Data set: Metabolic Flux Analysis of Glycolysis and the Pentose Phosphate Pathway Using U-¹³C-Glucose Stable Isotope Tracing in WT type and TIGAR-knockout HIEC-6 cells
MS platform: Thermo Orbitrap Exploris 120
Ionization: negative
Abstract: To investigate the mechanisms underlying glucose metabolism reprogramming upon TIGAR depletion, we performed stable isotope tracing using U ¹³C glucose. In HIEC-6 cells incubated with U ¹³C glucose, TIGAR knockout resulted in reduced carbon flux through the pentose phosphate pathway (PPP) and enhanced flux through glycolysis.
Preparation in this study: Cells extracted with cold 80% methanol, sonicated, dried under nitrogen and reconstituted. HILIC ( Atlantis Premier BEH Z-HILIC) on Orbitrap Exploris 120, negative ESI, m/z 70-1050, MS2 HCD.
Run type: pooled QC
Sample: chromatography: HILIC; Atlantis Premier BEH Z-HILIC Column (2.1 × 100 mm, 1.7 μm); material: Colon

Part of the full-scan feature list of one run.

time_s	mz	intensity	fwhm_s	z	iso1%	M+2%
372	466.8563	4.0e4	4	-	-	-
372	370.9292	2.9e4	9	-	-	-
372	492.9408	3.7e4	8	-	-	-
372	273.8892	3.5e4	12	-	-	-
372	194.7223	2.9e4	6	-	-	-
372	177.9036	3.4e5	2	-	-	-
372	485.0688	3.0e4	4	-	-	-
373	589.8753	2.9e4	7	-	-	-
373	133.0269	2.9e4	1	-	-	-
373	99.0067	2.8e4	5	-	-	-
373	196.9043	3.4e5	7	-	-	-
373	194.9003	2.0e5	6	-	-	-
373	201.0255	3.4e5	5	-	-	-
373	411.9175	3.5e4	6	-	-	-
374	99.9257	2.9e5	2	-	-	-
374	76.9699	5.3e4	4	-	-	-
374	353.0697	4.6e4	18	-	-	-
374	164.8954	3.6e4	5	-	-	-
374	118.9269	4.1e5	24	-	-	-
374	350.8605	2.3e5	83	-	-	-
374	194.9179	3.7e4	7	-	-	-
374	663.8239	3.6e4	3	-	-	-
374	269.2122	3.2e4	7	-	-	-
374	158.9391	4.2e5	1	-	-	-
374	368.9272	7.3e4	7	-	-	-
374	205.9267	5.3e4	22	-	-	-
374	647.8419	3.4e4	14	-	-	-
374	255.8805	3.3e4	4	-	-	-
374	161.0217	3.2e4	5	-	-	-
374	189.8775	3.0e4	14	-	-	-
375	180.8421	1.0e5	15	-	-	-
375	202.0742	4.2e4	37	-	-	-
375	563.8431	3.9e4	8	-	-	-
375	335.8812	3.4e4	2	-	-	-
375	72.9931	2.9e4	6	-	-	-
375	274.8800	2.7e5	90	-	-	-
375	194.9006	2.0e5	6	-	-	-
375	351.8603	7.4e4	7	-	-	-
375	100.9336	6.1e4	28	-	-	-
375	177.9579	3.6e4	4	-	-	-
375	121.0156	3.1e4	17	-	-	-
375	551.8874	3.1e4	6	-	-	-
375	474.9681	2.9e4	5	-	-	-
375	159.8925	7.1e4	8	-	-	-
375	200.8588	5.2e4	18	-	-	-
375	373.8082	5.2e4	2	-	-	-
375	187.8849	2.9e4	5	-	-	-
375	259.8191	2.7e4	3	-	-	-
375	99.0064	2.7e4	2	-	-	-
376	99.9257	3.4e5	4	-	-	-
376	199.1704	4.9e4	5	-	-	-
376	318.8874	3.6e4	8	-	-	-
376	146.9660	3.2e4	9	-	-	-
376	138.8901	3.2e4	5	-	-	-
376	606.9140	3.2e4	20	-	-	-
376	311.1689	3.0e4	4	-	-	-
376	275.8801	7.0e4	11	-	-	-
376	174.9469	3.5e4	1	-	-	-
376	216.8470	3.1e4	2	-	-	-
376	662.8257	2.9e4	2	-	-	-
376	371.9268	2.8e4	18	-	-	-
376	591.9155	3.9e4	4	-	-	-
376	76.9699	7.8e4	4	-	-	-
376	239.8359	3.8e4	4	-	-	-
376	132.9235	3.6e4	7	-	-	-
376	236.9799	3.6e4	12	-	-	-
376	216.8619	3.6e4	3	-	-	-
376	505.9883	3.2e4	5	-	-	-
376	171.1027	3.1e4	6	-	-	-
376	592.9137	2.8e4	6	-	-	-
377	377.9143	4.0e4	12	-	-	-
377	315.9300	5.0e4	5	-	-	-
377	96.0091	2.9e4	5	-	-	-
377	158.9391	4.2e5	2	-	-	-
377	274.8875	8.0e4	63	-	-	-
377	141.9238	4.1e4	15	-	-	-
377	100.9461	3.6e4	10	-	-	-
377	219.1756	3.1e4	5	-	-	-
377	376.9164	2.9e4	3	-	-	-
377	485.0687	3.1e4	3	-	-	-
378	266.9090	7.1e4	35	-	-	-
378	135.0425	5.0e4	8	-	-	-
378	178.9109	4.8e4	16	-	-	-
378	565.8387	4.8e4	4	-	-	-
378	348.8574	4.1e4	5	-	-	-
378	296.9779	4.0e4	9	-	-	-
378	274.8260	3.0e4	1	-	-	-
378	194.9002	2.1e5	8	-	-	-
378	96.0203	4.0e4	5	-	-	-
378	193.9632	3.7e4	14	-	-	-
378	133.0268	3.6e4	4	-	-	-
378	189.8639	3.5e4	7	-	-	-
378	169.9185	3.2e4	6	-	-	-
378	570.8637	3.2e4	2	-	-	-
378	269.2122	3.2e4	2	-	-	-
378	115.0037	3.1e4	11	-	-	-
378	99.9257	3.2e5	2	-	-	-
378	177.8953	1.7e5	24	-	-	-
378	134.8972	4.9e4	4	-	-	-
378	285.9194	4.3e4	12	-	-	-
379	158.9391	4.2e5	1	-	-	-
379	663.8234	3.3e4	3	-	-	-
379	643.0877	2.7e4	8	-	-	-
379	354.7979	4.4e4	6	-	-	-
379	269.1395	3.1e4	10	-	-	-
379	645.8473	3.3e4	3	-	-	-
379	250.9760	4.2e4	25	-	-	-
379	328.9842	3.2e4	3	-	-	-
379	336.8129	2.9e4	3	-	-	-
380	196.9043	4.0e5	10	-	-	-
380	293.1800	4.1e4	3	-	-	-
380	255.8805	3.9e4	8	-	-	-
380	214.9058	3.5e4	9	-	-	-
380	492.9408	4.6e4	8	-	-	-
380	178.0720	3.5e4	5	-	-	-
380	295.9767	4.7e4	1	-	-	-
380	203.0741	3.7e4	6	-	-	-
380	210.1580	3.1e4	2	-	-	-
380	275.8873	2.9e4	5	-	-	-
380	273.8905	4.1e4	12	-	-	-
380	194.8763	2.8e4	2	-	-	-
381	224.0315	3.8e4	35	-	-	-
381	683.1009	3.2e4	2	-	-	-
381	88.9880	3.1e4	3	-	-	-
381	96.0091	3.0e4	5	-	-	-
381	195.9120	2.9e4	2	-	-	-
381	220.9136	3.4e4	10	-	-	-
381	543.0564	3.1e4	2	-	-	-
381	412.9153	3.1e4	18	-	-	-
381	120.0316	1.8e5	35	-	-	-
381	204.9288	5.2e4	10	-	-	-
381	567.8694	3.7e4	1	-	-	-
382	415.9536	2.8e4	1	-	-	-
382	158.9391	4.1e5	4	-	-	-
382	99.9257	2.9e5	3	-	-	-
382	194.9005	2.3e5	11	-	-	-
382	411.9175	3.9e4	4	-	-	-
382	238.9499	3.7e4	4	-	-	-
382	570.8627	3.5e4	4	-	-	-
382	203.0866	2.8e5	102	-	-	-
382	475.9660	3.2e4	13	-	-	-
382	347.8597	2.8e4	4	-	-	-
382	487.8615	4.1e4	5	-	-	-
383	404.9035	4.6e4	3	-	-	-
383	199.1704	3.8e4	12	-	-	-
383	269.2124	3.5e4	3	-	-	-
383	197.8565	4.5e4	6	-	-	-
383	192.9872	4.4e4	6	-	-	-
383	496.9593	3.0e4	3	-	-	-
383	133.0269	2.7e4	2	-	-	-
383	645.8466	2.8e4	5	-	-	-
383	494.9364	4.5e4	8	-	-	-
383	466.8564	3.1e4	11	-	-	-
384	177.9031	3.9e5	12	-	-	-
384	118.9183	8.7e4	2	-	-	-
384	175.9087	3.9e4	23	-	-	-
384	293.1799	3.7e4	11	-	-	-
384	591.9154	3.3e4	2	-	-	-
384	169.9088	2.7e4	6	-	-	-
384	194.9004	2.3e5	11	-	-	-
384	199.8510	2.0e5	46	-	-	-
384	270.8888	2.0e5	88	-	-	-
384	117.9322	3.1e4	4	-	-	-
384	408.8314	2.9e4	2	-	-	-
384	71.0138	2.8e4	8	-	-	-
384	404.8939	7.7e4	24	-	-	-
384	491.8324	4.5e4	19	-	-	-
384	214.9059	3.2e4	3	-	-	-
384	589.8758	2.9e4	3	-	-	-
385	78.9590	1.5e5	9	-	-	-
385	234.9584	5.8e4	17	-	-	-
385	451.9283	3.9e4	9	-	-	-
385	534.9291	3.8e4	11	-	-	-
385	493.9207	2.9e4	4	-	-	-
385	134.8969	3.8e4	2	-	-	-
385	260.8180	3.2e4	2	-	-	-
385	177.9031	3.5e5	1	-	-	-
385	99.9257	3.1e5	2	-	-	-
385	335.9748	3.6e4	7	-	-	-
385	173.9575	3.5e4	12	-	-	-
385	487.8949	3.1e4	3	-	-	-
385	460.8823	3.8e4	6	-	-	-
385	396.8754	3.5e4	9	-	-	-
385	72.9931	3.1e4	8	-	-	-
385	96.0203	3.0e4	4	-	-	-
385	112.0153	3.0e4	3	-	-	-
386	178.9031	7.9e4	23	-	-	-
386	76.9700	6.8e4	4	-	-	-
386	266.0895	3.8e4	4	-	-	-
386	156.9210	3.9e4	11	-	-	-
386	411.9176	3.2e4	5	-	-	-
386	177.9031	3.8e5	1	-	-	-
386	218.9422	2.2e5	115	-	-	-
386	273.8909	3.8e4	2	-	-	-
386	376.9874	3.0e4	3	-	-	-
386	88.9880	2.9e4	11	-	-	-
386	293.8366	4.7e4	3	-	-	-
386	551.8873	2.9e4	9	-	-	-
386	262.8188	2.7e4	11	-	-	-
387	415.9539	3.1e4	3	-	-	-
